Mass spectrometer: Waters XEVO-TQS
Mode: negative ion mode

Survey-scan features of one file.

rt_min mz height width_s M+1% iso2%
0.24 311.440 1.8e6 14 - -
0.24 297.354 1.3e6 20 - -
0.27 311.120 2.5e6 24 - -
0.27 172.873 8.2e5 10 - -
0.31 190.931 4.0e6 10 - -
0.31 191.059 3.0e6 14 - -
0.31 296.906 2.8e6 14 - -
0.31 297.098 2.6e6 18 - -
0.31 190.995 2.5e6 14 - -
0.31 112.868 1.0e6 10 - -
0.31 297.290 9.1e5 20 - -
0.31 61.122 8.6e5 39 - -
0.31 754.607 7.2e5 18 - -
0.41 280.834 1.2e6 14 - -
0.41 238.701 1.0e6 20 - -
0.44 238.637 7.3e5 18 - -
0.44 98.715 6.1e5 16 - -
0.48 195.157 1.3e6 10 - -
0.48 339.165 1.2e6 24 - -
0.48 147.322 1.2e6 20 - -
0.51 179.084 2.6e6 10 - -
0.51 61.058 1.6e6 12 - -
0.51 150.459 1.1e6 18 - -
0.51 326.359 6.4e5 16 - -
0.54 310.864 1.5e6 16 - -
0.54 338.717 1.3e6 14 - -
0.58 325.527 1.4e6 29 - -
0.58 208.284 1.3e6 20 - -
0.58 208.220 1.3e6 18 - -
0.58 233.258 6.4e5 18 - -
0.61 256.374 1.4e6 22 - -
0.61 95.321 9.5e5 12 - -
0.61 173.065 8.3e5 18 - -
0.65 311.056 1.9e6 24 - -
0.65 284.356 1.6e6 27 - -
0.65 60.866 9.9e5 41 - -
0.71 311.440 1.5e6 16 - -
0.75 238.508 9.3e5 12 - -
0.75 116.903 8.2e5 16 - -
0.78 178.572 1.8e6 55 - -
